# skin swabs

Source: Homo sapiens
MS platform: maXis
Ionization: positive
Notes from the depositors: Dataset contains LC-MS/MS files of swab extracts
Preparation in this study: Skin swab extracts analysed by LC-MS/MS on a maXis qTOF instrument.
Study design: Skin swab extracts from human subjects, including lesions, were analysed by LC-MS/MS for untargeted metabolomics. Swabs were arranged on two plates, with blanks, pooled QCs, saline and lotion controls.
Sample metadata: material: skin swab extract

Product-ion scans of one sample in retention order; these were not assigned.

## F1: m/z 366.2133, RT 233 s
MZ = np.array([113.0966, 147.1152, 193.0125, 229.1570, 285.1830, 289.1446, 301.1860, 303.1912, 305.2123, 313.1090, 344.2004, 347.1815, 348.1854, 349.2266])
rel_int = np.array([54, 66, 62, 71, 66, 62, 100, 69, 91, 61, 67, 91, 87, 58])

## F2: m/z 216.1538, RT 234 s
MZ = np.array([128.1069, 135.1135, 153.1262, 163.1131, 170.1173, 171.1173, 174.0509, 174.1429, 192.9618, 195.0741, 199.1294])
rel_int = np.array([15, 7, 6, 5, 100, 4, 7, 4, 3, 3, 9])

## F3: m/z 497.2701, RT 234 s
MZ = np.array([89.0612, 110.0714, 133.0862, 149.0231, 177.1122, 193.0480, 194.0520, 207.1199, 237.0757, 281.0975, 281.1961, 488.7698, 491.2527, 497.2666])
rel_int = np.array([11, 10, 35, 14, 15, 100, 19, 10, 33, 11, 10, 34, 14, 12])

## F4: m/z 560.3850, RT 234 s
MZ = np.array([89.0679, 102.0678, 103.0420, 133.0879, 147.0762, 150.9650, 166.0884, 177.1091, 233.0730, 315.1481, 347.1794, 385.1964, 527.7734, 543.3722])
rel_int = np.array([25, 24, 45, 40, 25, 24, 28, 53, 25, 24, 24, 25, 26, 100])

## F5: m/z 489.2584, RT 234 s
MZ = np.array([89.0618, 133.0844, 135.0883, 145.0458, 177.1117, 182.0855, 193.0487, 195.1205, 237.0765, 238.0788, 262.2128, 351.1658, 470.3013, 486.3259])
rel_int = np.array([15, 37, 17, 13, 28, 21, 100, 12, 83, 16, 15, 12, 19, 41])

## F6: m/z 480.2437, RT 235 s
MZ = np.array([89.0572, 133.0867, 149.0287, 161.1183, 177.1113, 193.0492, 194.0518, 228.1225, 237.0760, 246.9317, 263.1358, 325.1313, 477.7553, 478.3123])
rel_int = np.array([44, 18, 19, 16, 26, 100, 19, 18, 20, 17, 16, 15, 17, 17])

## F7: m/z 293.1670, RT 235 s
MZ = np.array([107.0477, 131.0859, 161.0770, 178.1248, 202.1662, 203.0723, 215.1548, 229.1502, 247.1681, 248.1664, 257.1536, 259.0289, 265.1736, 275.1644])
rel_int = np.array([7, 7, 6, 8, 8, 5, 7, 11, 100, 23, 7, 6, 10, 9])

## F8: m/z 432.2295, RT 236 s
MZ = np.array([99.0681, 125.0642, 133.0859, 153.1259, 167.0724, 211.1343, 228.1228, 254.1166, 293.2115, 311.2203, 316.1454, 351.1327, 397.2179, 406.1974])
rel_int = np.array([38, 40, 51, 38, 38, 55, 42, 47, 100, 65, 59, 40, 47, 38])

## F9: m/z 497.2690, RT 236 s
MZ = np.array([89.0588, 103.0766, 115.0678, 147.0983, 149.0230, 177.1162, 193.0494, 221.1388, 237.0759, 281.0985, 325.1156, 416.1466, 489.2768, 494.2643])
rel_int = np.array([38, 32, 28, 36, 31, 47, 100, 48, 41, 35, 28, 33, 29, 29])

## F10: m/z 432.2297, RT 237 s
MZ = np.array([100.0501, 147.1158, 155.1108, 173.1250, 195.1325, 228.1200, 293.2150, 297.2187, 300.0953, 311.2207, 373.1944, 398.2200, 414.2319, 415.2475])
rel_int = np.array([23, 41, 23, 24, 19, 96, 28, 18, 19, 61, 22, 19, 100, 19])

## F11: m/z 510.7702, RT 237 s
MZ = np.array([103.0363, 133.0831, 161.0996, 166.0867, 177.1199, 183.1271, 193.0495, 221.1391, 229.1209, 237.0795, 493.2464, 494.3083, 504.2317, 508.3210])
rel_int = np.array([22, 76, 22, 27, 24, 23, 100, 23, 24, 30, 32, 22, 24, 22])

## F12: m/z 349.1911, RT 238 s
MZ = np.array([111.0975, 123.1178, 257.1934, 267.1737, 273.1488, 285.1898, 301.1198, 303.1863, 314.2113, 315.1909, 330.7273, 331.1912, 332.1967, 333.2191])
rel_int = np.array([8, 6, 9, 9, 7, 14, 6, 8, 5, 18, 6, 100, 20, 5])

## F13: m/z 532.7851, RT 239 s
MZ = np.array([80.0559, 82.9427, 89.0604, 90.0628, 133.0861, 173.0954, 193.0472, 194.0511, 221.1370, 237.0765, 325.1228, 370.1691, 451.1282, 530.3464])
rel_int = np.array([23, 18, 53, 19, 77, 22, 100, 28, 22, 33, 25, 19, 18, 37])

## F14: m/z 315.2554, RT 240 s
MZ = np.array([212.2009, 213.2047])
rel_int = np.array([100, 12])

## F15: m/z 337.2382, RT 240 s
MZ = np.array([151.0961, 152.0555, 174.9534, 182.0664, 187.1473, 197.1339, 212.2021, 261.1482, 279.2396, 280.2438, 296.0369, 306.6727, 319.0554, 335.1436])
rel_int = np.array([61, 76, 84, 60, 74, 74, 95, 65, 100, 76, 58, 57, 71, 64])

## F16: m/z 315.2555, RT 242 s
MZ = np.array([173.1338, 212.2001, 212.2393, 213.2041, 214.2067, 253.1899, 271.2043, 280.1609, 280.2025, 295.1933])
rel_int = np.array([3, 100, 2, 14, 2, 3, 2, 2, 3, 2])

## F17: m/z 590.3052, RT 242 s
MZ = np.array([89.0599, 113.0590, 133.0839, 177.1112, 193.0513, 221.1392, 237.0773, 276.1526, 281.0952, 325.1220, 353.2238, 568.3095, 582.3467, 588.3681])
rel_int = np.array([33, 16, 50, 33, 100, 17, 70, 14, 18, 30, 17, 15, 16, 22])

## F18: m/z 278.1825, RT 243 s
MZ = np.array([91.0535, 105.0699, 117.0703, 155.0846, 178.0761, 179.0855, 191.0850, 192.0914, 203.0887, 204.0948, 205.1039, 218.1089, 233.1326, 234.1382])
rel_int = np.array([21, 42, 32, 15, 11, 16, 43, 13, 8, 21, 10, 34, 100, 27])

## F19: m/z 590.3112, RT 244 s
MZ = np.array([89.0618, 133.0834, 135.0959, 177.1108, 193.0515, 221.1409, 233.1280, 239.1581, 263.0933, 278.1902, 279.1940, 281.1007, 282.1887, 372.1821])
rel_int = np.array([7, 13, 7, 10, 29, 6, 16, 9, 6, 100, 19, 6, 7, 10])

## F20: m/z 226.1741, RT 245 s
MZ = np.array([95.0836, 121.0966, 137.1276, 180.1771, 181.1787, 206.9234, 208.1342, 208.1658, 209.1206, 226.1762])
rel_int = np.array([27, 13, 16, 3, 14, 17, 10, 14, 12, 100])

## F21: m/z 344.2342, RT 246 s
MZ = np.array([93.0728, 131.0862, 228.1251, 233.1938, 234.1930, 240.1627, 251.2019, 252.2030, 258.1740, 269.2219, 308.2229, 326.2305, 327.2359, 328.2528])
rel_int = np.array([23, 19, 16, 26, 29, 56, 85, 27, 22, 21, 29, 100, 38, 17])

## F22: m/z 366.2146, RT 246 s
MZ = np.array([161.0959, 246.0803, 255.1777, 259.1360, 283.1691, 301.1369, 303.1932, 304.1937, 313.1899, 321.2079, 329.1644, 330.1747, 347.1903, 350.2097])
rel_int = np.array([44, 33, 40, 71, 38, 51, 36, 34, 42, 34, 37, 36, 100, 33])

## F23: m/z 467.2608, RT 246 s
MZ = np.array([89.0600, 103.0778, 131.0714, 133.0853, 177.1071, 193.0475, 237.1452, 277.1538, 349.1806, 431.2896, 443.1513, 449.2617, 450.2697, 465.2455])
rel_int = np.array([100, 31, 35, 43, 48, 49, 26, 25, 29, 27, 26, 91, 25, 30])

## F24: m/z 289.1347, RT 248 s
MZ = np.array([133.1016, 161.0598, 162.0596, 181.0984, 181.1278, 187.0670, 211.1679, 219.1698, 229.0762, 243.1353, 244.9953, 263.1683, 270.2113, 273.1817])
rel_int = np.array([30, 100, 62, 40, 40, 27, 37, 27, 36, 35, 31, 30, 31, 31])

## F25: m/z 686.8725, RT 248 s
MZ = np.array([131.0659, 133.0867, 177.1113, 193.0493, 220.1154, 237.0763, 279.0868, 325.1334, 330.1764, 344.2238, 597.9842, 628.7704, 637.3516, 684.3890])
rel_int = np.array([28, 70, 36, 97, 29, 100, 22, 30, 22, 31, 24, 21, 32, 23])

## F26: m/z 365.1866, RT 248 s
MZ = np.array([151.0990, 187.1100, 219.1095, 243.1665, 273.1824, 286.1135, 302.1770, 315.1012, 321.2051, 329.1698, 347.1838, 348.2229, 349.2163, 363.2202])
rel_int = np.array([41, 40, 47, 44, 73, 44, 45, 45, 46, 82, 78, 100, 72, 51])

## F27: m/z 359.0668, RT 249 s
MZ = np.array([98.0623, 149.0247, 173.1283, 185.1289, 193.0491, 194.0327, 194.0529, 228.1219, 256.2190, 261.1494, 314.0739, 325.1470, 341.0173, 341.0631])
rel_int = np.array([7, 13, 5, 6, 100, 8, 11, 8, 9, 6, 5, 6, 5, 16])

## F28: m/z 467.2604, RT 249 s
MZ = np.array([103.0764, 149.0227, 168.1059, 177.1165, 193.0470, 228.1196, 239.1442, 257.1917, 279.6927, 281.1031, 301.1647, 427.1814, 449.2668, 450.2690])
rel_int = np.array([43, 33, 43, 32, 49, 33, 39, 45, 35, 65, 33, 37, 100, 46])

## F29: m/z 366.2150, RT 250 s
MZ = np.array([173.0796, 181.0630, 199.1082, 209.1295, 221.1242, 255.1712, 256.1757, 260.1639, 271.2068, 302.1830, 316.2051, 317.2136, 335.2219, 364.2088])
rel_int = np.array([15, 18, 19, 15, 18, 58, 14, 20, 18, 20, 100, 23, 16, 21])

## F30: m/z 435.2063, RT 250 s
MZ = np.array([133.0846, 187.0726, 193.1012, 213.1254, 225.1260, 228.1169, 239.1399, 281.1638, 321.1391, 339.1573, 357.1701, 397.1994, 415.2070, 416.2085])
rel_int = np.array([29, 34, 19, 35, 55, 24, 29, 20, 21, 99, 40, 100, 84, 44])

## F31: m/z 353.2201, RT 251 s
MZ = np.array([131.0805, 185.1427, 186.1260, 245.1412, 267.0817, 273.1522, 276.1925, 287.2157, 299.1630, 308.1449, 328.8698, 333.1756, 333.2126, 351.2055])
rel_int = np.array([75, 54, 100, 52, 78, 85, 46, 64, 49, 97, 60, 56, 46, 94])

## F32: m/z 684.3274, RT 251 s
MZ = np.array([109.0618, 117.0882, 124.0823, 133.0836, 194.0589, 228.1085, 309.2033, 328.1453, 335.1782, 353.2256, 383.2178, 433.2093, 437.2317, 659.0668])
rel_int = np.array([19, 21, 20, 48, 22, 21, 20, 21, 20, 100, 20, 30, 20, 20])

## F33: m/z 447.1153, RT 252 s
MZ = np.array([89.0607, 123.1213, 155.1036, 191.1192, 193.0486, 193.0846, 237.0775, 238.0783, 359.0714, 385.0927, 386.0958, 429.1179, 429.3102, 430.1198])
rel_int = np.array([6, 6, 11, 6, 10, 6, 100, 9, 6, 59, 11, 32, 7, 11])

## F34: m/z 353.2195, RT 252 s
MZ = np.array([170.1119, 187.1427, 227.1866, 229.1889, 237.1429, 250.0446, 305.2094, 316.9518, 317.2071, 335.2426, 336.1840, 337.1613, 337.1958, 353.2229])
rel_int = np.array([17, 16, 15, 15, 17, 15, 16, 19, 17, 17, 16, 16, 16, 100])

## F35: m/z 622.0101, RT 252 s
MZ = np.array([87.0599, 117.0913, 133.0863, 178.1144, 201.1131, 248.9711, 269.9334, 274.9340, 302.6730, 327.9652, 393.2035, 475.9987, 540.0043, 618.4346])
rel_int = np.array([64, 52, 47, 47, 57, 55, 76, 52, 56, 48, 61, 61, 100, 56])

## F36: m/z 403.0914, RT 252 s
MZ = np.array([85.0686, 165.0658, 185.0779, 193.0497, 215.1745, 216.1525, 237.0755, 252.1151, 252.1577, 255.1704, 275.0909, 283.1689, 285.1831, 385.0952])
rel_int = np.array([42, 26, 26, 68, 40, 49, 45, 30, 25, 33, 30, 28, 33, 100])

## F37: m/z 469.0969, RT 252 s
MZ = np.array([87.0623, 89.0606, 177.1039, 281.1136, 284.1772, 307.1597, 321.1393, 326.1166, 353.2376, 418.7930, 439.6969, 449.2546, 467.2744, 469.1017])
rel_int = np.array([24, 100, 16, 23, 18, 16, 18, 19, 19, 18, 19, 19, 59, 58])

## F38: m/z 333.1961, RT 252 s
MZ = np.array([82.9536, 187.1113, 189.1229, 213.1236, 221.1004, 243.1773, 259.1316, 261.1829, 269.1949, 273.1791, 287.1991, 289.1508, 317.2179, 333.1982])
rel_int = np.array([31, 32, 27, 61, 29, 26, 39, 47, 40, 30, 100, 31, 29, 36])

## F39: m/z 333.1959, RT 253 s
MZ = np.array([107.0688, 147.0919, 213.1228, 217.1217, 229.1553, 229.2065, 235.1319, 269.1830, 271.2071, 287.1971, 288.2186, 305.1079, 313.1687, 317.1741])
rel_int = np.array([43, 43, 36, 41, 54, 44, 43, 100, 46, 56, 48, 52, 37, 53])

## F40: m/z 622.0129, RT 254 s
MZ = np.array([89.0566, 133.0850, 177.1108, 199.0957, 288.9429, 311.9536, 315.1947, 369.1452, 456.6994, 470.1830, 475.9974, 530.2527, 587.0963, 619.4384])
rel_int = np.array([100, 54, 48, 37, 31, 43, 53, 38, 33, 44, 42, 32, 36, 66])

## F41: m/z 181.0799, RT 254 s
MZ = np.array([95.0477, 111.9730, 121.0302, 139.0383, 140.0402, 141.9596, 181.0827])
rel_int = np.array([18, 8, 14, 100, 16, 11, 15])

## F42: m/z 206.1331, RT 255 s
MZ = np.array([76.0737, 97.0993, 170.1236, 187.1113, 188.1209])
rel_int = np.array([70, 27, 59, 40, 100])

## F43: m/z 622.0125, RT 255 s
MZ = np.array([89.0619, 133.0843, 177.1142, 221.1246, 240.1238, 249.1494, 264.1910, 275.9213, 331.9535, 393.9764, 416.9723, 486.2551, 558.0091, 619.5675])
rel_int = np.array([47, 81, 100, 50, 59, 44, 49, 50, 53, 49, 54, 61, 67, 63])

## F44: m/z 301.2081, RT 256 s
MZ = np.array([124.1243, 145.0964, 152.1116, 161.1332, 179.1729, 182.0612, 185.1327, 200.1551, 203.1823, 203.2104, 213.1642, 223.1663, 265.1951, 283.2064])
rel_int = np.array([55, 60, 76, 72, 59, 74, 100, 80, 56, 60, 66, 57, 65, 59])

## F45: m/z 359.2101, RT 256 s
MZ = np.array([119.0869, 193.0502, 202.1073, 203.1768, 273.2180, 273.2500, 277.1807, 292.1251, 301.2198, 308.2303, 319.2277, 341.2187, 343.1871, 352.7056])
rel_int = np.array([16, 17, 15, 20, 18, 15, 40, 16, 55, 15, 100, 61, 19, 16])

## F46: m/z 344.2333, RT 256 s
MZ = np.array([81.0577, 117.0642, 135.0951, 158.1153, 159.1172, 172.1014, 251.1988, 252.2088, 254.1938, 308.2237, 326.2298, 327.1807, 327.2442, 328.2503])
rel_int = np.array([20, 22, 28, 20, 26, 21, 73, 20, 24, 44, 100, 18, 30, 26])

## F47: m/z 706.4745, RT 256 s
MZ = np.array([133.0898, 134.0966, 221.1481, 301.2029, 355.1943, 372.1569, 373.1860, 435.2768, 445.2309, 465.2393, 581.3666, 703.4996, 703.7293, 704.5120])
rel_int = np.array([99, 70, 70, 74, 91, 82, 92, 76, 71, 83, 85, 100, 84, 89])

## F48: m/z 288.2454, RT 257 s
MZ = np.array([95.0851, 109.1026, 121.0427, 130.0738, 159.1157, 173.0997, 179.0992, 183.2119, 222.2184, 223.2286, 230.1557, 252.2327, 270.1847, 270.2499])
rel_int = np.array([16, 16, 20, 14, 12, 13, 15, 13, 30, 10, 12, 100, 17, 30])

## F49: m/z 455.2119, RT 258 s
MZ = np.array([101.0955, 147.1072, 171.0983, 193.0522, 199.0382, 211.0958, 239.0593, 245.1326, 282.1027, 321.2226, 373.1254, 409.2356, 435.3124, 453.2040])
rel_int = np.array([56, 47, 100, 49, 42, 54, 36, 35, 42, 40, 44, 37, 38, 34])

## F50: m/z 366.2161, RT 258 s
MZ = np.array([89.0582, 133.0854, 141.0885, 163.0726, 231.1428, 239.1820, 243.1712, 257.1925, 302.2120, 303.1974, 314.1816, 321.2064, 331.1895, 350.2104])
rel_int = np.array([100, 41, 49, 42, 76, 46, 51, 49, 48, 59, 58, 84, 46, 43])

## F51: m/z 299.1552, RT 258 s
MZ = np.array([145.1085, 147.1189, 153.0930, 199.1460, 253.1960, 255.2195, 261.1654, 271.2014, 280.1787, 281.1928, 283.1864, 284.1925, 297.1734, 297.1909])
rel_int = np.array([44, 39, 45, 32, 75, 11, 25, 34, 34, 47, 30, 46, 100, 98])

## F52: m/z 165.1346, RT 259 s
MZ = np.array([82.0620, 95.0836, 111.1178, 112.1298, 121.0966, 138.1265, 139.1335])
rel_int = np.array([6, 17, 59, 11, 7, 100, 15])

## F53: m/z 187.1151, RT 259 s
MZ = np.array([80.9464, 141.9603, 146.9730, 163.1133, 163.9801, 168.1055, 187.1187])
rel_int = np.array([10, 11, 8, 7, 8, 17, 100])

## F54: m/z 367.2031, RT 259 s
MZ = np.array([141.0963, 159.0785, 169.0978, 189.0897, 239.1790, 261.1912, 275.2011, 285.1856, 303.1930, 313.1785, 331.1877, 347.1899, 349.2009, 351.2162])
rel_int = np.array([26, 26, 27, 34, 26, 31, 37, 32, 39, 37, 85, 31, 100, 39])

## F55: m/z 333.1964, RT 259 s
MZ = np.array([121.1019, 135.1165, 168.1081, 208.1433, 215.1142, 227.1388, 229.2430, 231.0586, 269.1882, 273.1122, 287.1971, 289.1783, 303.2039, 315.1970])
rel_int = np.array([32, 37, 41, 47, 37, 43, 41, 33, 100, 37, 86, 53, 36, 40])

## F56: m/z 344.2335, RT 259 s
MZ = np.array([76.0399, 97.1033, 121.0990, 143.0446, 152.0769, 209.1488, 215.1853, 228.1373, 242.1378, 291.1942, 296.2027, 326.2292, 327.2422, 342.2189])
rel_int = np.array([28, 18, 14, 18, 16, 15, 15, 20, 18, 39, 16, 100, 31, 15])

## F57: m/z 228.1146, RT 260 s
MZ = np.array([97.9664, 143.1091, 151.9157, 175.1437, 187.1346, 193.1572, 201.0991, 211.1742])
rel_int = np.array([94, 32, 63, 87, 100, 96, 95, 100])

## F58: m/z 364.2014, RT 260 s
MZ = np.array([231.1342, 255.1820, 256.2284, 257.1955, 273.1560, 273.2251, 285.1955, 301.1759, 313.1825, 316.2009, 317.2060, 334.2139, 346.2878, 347.1900])
rel_int = np.array([42, 80, 52, 64, 66, 41, 55, 73, 44, 100, 53, 58, 42, 48])

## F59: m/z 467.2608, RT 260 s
MZ = np.array([93.0680, 127.0741, 131.0696, 133.0840, 139.0523, 155.0989, 167.1011, 219.1267, 256.2267, 355.1996, 367.1840, 449.2597, 465.2265, 465.2659])
rel_int = np.array([52, 53, 46, 41, 79, 54, 39, 40, 43, 41, 42, 100, 45, 44])

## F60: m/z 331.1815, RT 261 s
MZ = np.array([167.1089, 171.0796, 185.0959, 203.1054, 204.1093, 215.1065, 227.1414, 243.1802, 284.2201, 285.1797, 286.1796, 295.1778, 303.1981, 313.1777])
rel_int = np.array([5, 7, 5, 100, 15, 6, 10, 6, 4, 6, 6, 8, 5, 16])

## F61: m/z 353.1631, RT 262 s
MZ = np.array([109.1060, 121.0962, 140.0714, 149.0227, 155.0770, 231.1721, 243.1338, 259.2078, 305.1786, 317.2035, 333.1961, 335.1888, 335.2299, 351.2170])
rel_int = np.array([41, 40, 34, 47, 42, 36, 33, 33, 39, 44, 33, 62, 59, 100])

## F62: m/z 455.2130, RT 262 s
MZ = np.array([89.0619, 133.0847, 210.1185, 216.0988, 226.0741, 267.2259, 331.1914, 389.1124, 399.3297, 409.1558, 436.2303, 437.2852, 453.2861, 453.3510])
rel_int = np.array([78, 68, 100, 71, 82, 88, 83, 95, 67, 67, 70, 80, 77, 95])

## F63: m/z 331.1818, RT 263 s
MZ = np.array([97.0566, 108.0834, 167.1094, 203.1064, 204.0957, 249.1578, 269.1839, 285.1848, 287.2021, 296.1645, 311.1670, 313.1849, 315.1931, 324.6990])
rel_int = np.array([57, 51, 70, 72, 50, 59, 48, 100, 62, 90, 84, 53, 54, 52])

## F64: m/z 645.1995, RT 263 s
MZ = np.array([87.0485, 89.0648, 133.0845, 153.1069, 177.1089, 193.0384, 207.0645, 309.1836, 325.1339, 369.6983, 371.2040, 429.3061, 479.1916, 579.9407])
rel_int = np.array([54, 53, 100, 46, 57, 74, 47, 62, 55, 47, 43, 45, 46, 45])

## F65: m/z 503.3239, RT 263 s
MZ = np.array([89.0632, 117.0894, 133.0870, 155.1006, 177.1143, 216.1166, 219.1253, 221.1471, 237.0681, 281.0950, 359.2737, 398.1607, 487.3239, 500.3141])
rel_int = np.array([49, 100, 91, 54, 73, 52, 59, 56, 65, 80, 67, 48, 48, 59])

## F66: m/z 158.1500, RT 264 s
MZ = np.array([102.0922, 103.0942, 158.1537])
rel_int = np.array([21, 11, 100])

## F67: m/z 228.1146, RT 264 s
MZ = np.array([83.0816, 135.1109, 136.9113, 185.1245, 192.1826, 193.1228, 197.0903, 209.1479, 211.1717])
rel_int = np.array([32, 38, 6, 20, 24, 29, 52, 21, 100])

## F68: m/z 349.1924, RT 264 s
MZ = np.array([76.0423, 128.1136, 175.1103, 178.1761, 210.1971, 212.2085, 215.1416, 219.1304, 239.1640, 287.2010, 305.2096, 311.2399, 331.1941, 333.2139])
rel_int = np.array([53, 47, 50, 45, 52, 47, 55, 58, 69, 53, 81, 61, 100, 56])

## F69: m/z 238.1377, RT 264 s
MZ = np.array([134.9171, 178.1203, 178.1595, 179.1285, 221.1751])
rel_int = np.array([20, 100, 18, 55, 15])

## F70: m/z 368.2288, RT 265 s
MZ = np.array([95.0868, 151.0740, 157.0840, 205.1245, 217.1246, 217.1577, 280.1025, 286.1985, 293.2122, 305.2231, 322.2152, 344.1719, 345.8754, 350.2078])
rel_int = np.array([64, 81, 79, 88, 75, 74, 75, 79, 67, 100, 65, 64, 88, 70])

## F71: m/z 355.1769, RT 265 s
MZ = np.array([129.0946, 135.0785, 207.1753, 209.1562, 215.1797, 254.1847, 285.1866, 289.2231, 303.1816, 321.2070, 322.1272, 337.1966, 353.1687, 353.2271])
rel_int = np.array([19, 20, 19, 18, 21, 19, 16, 17, 16, 23, 19, 17, 20, 100])

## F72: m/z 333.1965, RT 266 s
MZ = np.array([169.0971, 257.1467, 257.1918, 269.1908, 271.2072, 279.9546, 285.1870, 286.1835, 287.2047, 289.1791, 295.2250, 303.1978, 304.1982, 331.2003])
rel_int = np.array([22, 18, 18, 45, 16, 15, 18, 19, 24, 19, 24, 100, 28, 17])

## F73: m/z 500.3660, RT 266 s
MZ = np.array([89.0635, 117.0896, 133.0819, 135.1004, 149.0277, 151.0941, 168.1055, 175.1356, 233.1798, 237.0760, 250.1830, 443.2812, 455.2518, 483.3470])
rel_int = np.array([36, 24, 68, 22, 18, 19, 29, 42, 36, 26, 27, 24, 29, 100])

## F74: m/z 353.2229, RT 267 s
MZ = np.array([191.1324, 219.1432, 243.2113, 244.2217, 249.1107, 271.2075, 289.2168, 290.2199, 299.1950, 318.2163, 334.1280, 335.2201, 336.2303, 351.2097])
rel_int = np.array([11, 16, 17, 11, 18, 58, 97, 14, 12, 11, 10, 100, 17, 13])

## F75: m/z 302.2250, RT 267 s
MZ = np.array([79.0543, 85.0674, 135.1161, 138.1283, 147.1138, 163.1107, 191.0681, 191.1391, 214.1665, 237.1823, 261.0399, 268.1834, 282.9067, 284.2193])
rel_int = np.array([31, 27, 22, 25, 27, 23, 23, 24, 19, 24, 23, 19, 19, 100])

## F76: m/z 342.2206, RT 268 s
MZ = np.array([125.0984, 165.1277, 171.0999, 173.1322, 182.1230, 216.1062, 228.1236, 249.1861, 287.1998, 309.2022, 324.2133, 325.2161, 327.1951, 340.6863])
rel_int = np.array([30, 26, 62, 26, 31, 27, 100, 66, 35, 31, 29, 31, 27, 40])

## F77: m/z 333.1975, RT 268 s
MZ = np.array([121.0993, 197.1330, 202.1231, 213.1240, 213.1401, 225.1290, 225.1602, 271.2087, 285.1683, 287.2114, 289.2177, 315.1622, 315.2060, 331.1931])
rel_int = np.array([46, 52, 52, 47, 49, 53, 52, 100, 59, 47, 81, 70, 60, 93])

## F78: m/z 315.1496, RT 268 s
MZ = np.array([124.1193, 157.0974, 187.0752, 188.0819, 213.0879, 217.1203, 222.1819, 226.1810, 254.1656, 271.1745, 275.1315, 283.1066, 297.2075, 299.1973])
rel_int = np.array([11, 12, 100, 13, 13, 10, 9, 12, 10, 13, 10, 10, 11, 13])

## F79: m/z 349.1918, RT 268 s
MZ = np.array([109.0978, 153.0709, 153.0908, 199.1467, 215.1429, 217.1137, 217.1543, 243.1724, 285.1805, 287.2024, 315.1906, 331.1906, 333.1712, 333.2074])
rel_int = np.array([42, 33, 35, 39, 38, 34, 42, 40, 100, 72, 37, 74, 35, 61])

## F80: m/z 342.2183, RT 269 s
MZ = np.array([175.1500, 182.1192, 189.1143, 193.1591, 200.1278, 228.1237, 249.1841, 250.1836, 267.1905, 268.1888, 306.2050, 307.2194, 324.2176, 325.2234])
rel_int = np.array([11, 10, 38, 11, 23, 55, 29, 21, 11, 24, 16, 12, 100, 24])

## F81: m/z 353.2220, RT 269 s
MZ = np.array([129.0676, 173.1373, 217.1668, 243.2065, 250.1162, 271.2049, 272.2143, 287.2009, 289.2131, 293.1784, 307.2294, 333.2045, 335.2202, 351.2119])
rel_int = np.array([17, 16, 19, 27, 25, 23, 23, 20, 100, 15, 19, 23, 78, 22])

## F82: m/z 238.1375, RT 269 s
MZ = np.array([109.1009, 137.0945, 178.1229, 179.1236, 193.1441])
rel_int = np.array([22, 15, 100, 39, 11])

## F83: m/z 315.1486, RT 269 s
MZ = np.array([123.1158, 155.1427, 175.1141, 182.1159, 187.0743, 197.1307, 223.1479, 226.1793, 233.1181, 243.2114, 245.1646, 253.1971, 271.2065, 299.2017])
rel_int = np.array([28, 19, 24, 18, 18, 19, 20, 21, 18, 25, 18, 57, 100, 41])

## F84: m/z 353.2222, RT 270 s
MZ = np.array([159.1201, 161.1290, 203.1781, 233.1554, 243.2111, 261.2235, 271.2048, 289.2161, 290.2220, 307.2276, 308.2305, 335.2245, 336.2271, 351.2269])
rel_int = np.array([9, 10, 14, 8, 40, 49, 20, 69, 17, 66, 9, 100, 17, 9])

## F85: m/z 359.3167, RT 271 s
MZ = np.array([105.0307, 146.0436, 160.0989, 197.1315, 218.1295, 236.1512, 240.2349, 242.1056, 254.2126, 261.1456, 296.1239, 306.2160, 341.2191, 357.1998])
rel_int = np.array([20, 15, 32, 20, 13, 15, 100, 23, 20, 16, 17, 15, 21, 19])

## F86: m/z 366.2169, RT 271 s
MZ = np.array([159.1130, 233.1600, 239.1709, 247.1261, 259.1692, 259.2059, 287.1979, 301.1725, 303.1974, 319.1901, 321.2126, 333.2079, 350.2125, 364.2155])
rel_int = np.array([64, 47, 50, 49, 63, 52, 100, 49, 64, 48, 61, 44, 66, 82])

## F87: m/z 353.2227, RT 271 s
MZ = np.array([159.1164, 173.1319, 243.2136, 261.2204, 262.2251, 271.2086, 289.2159, 290.2212, 307.2295, 308.2327, 317.2129, 335.2211, 336.2242, 337.2335])
rel_int = np.array([11, 7, 24, 43, 7, 8, 100, 16, 51, 12, 10, 100, 13, 6])

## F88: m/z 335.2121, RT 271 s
MZ = np.array([109.1023, 173.1327, 179.1065, 229.1627, 243.2099, 261.2265, 262.2250, 271.2018, 287.1979, 289.2141, 290.2187, 307.2272, 317.2080, 333.2033])
rel_int = np.array([29, 30, 31, 29, 100, 63, 28, 92, 31, 86, 35, 52, 60, 47])

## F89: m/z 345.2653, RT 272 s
MZ = np.array([226.2157, 227.2208])
rel_int = np.array([100, 12])

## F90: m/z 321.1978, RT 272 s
MZ = np.array([109.1004, 123.1146, 135.0866, 196.1153, 203.1020, 229.1896, 233.1217, 244.0954, 257.1927, 273.2246, 280.0623, 285.1820, 303.1986, 319.1927])
rel_int = np.array([26, 24, 33, 29, 25, 23, 28, 25, 100, 25, 25, 39, 25, 31])

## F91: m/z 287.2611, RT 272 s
MZ = np.array([109.0899, 135.0754, 183.1187, 199.0674, 199.1152, 215.1138, 225.1272, 226.1730, 226.2172, 227.1706, 227.2198, 243.1758, 251.1614, 270.2418])
rel_int = np.array([13, 19, 17, 23, 24, 19, 18, 31, 100, 19, 18, 20, 16, 36])
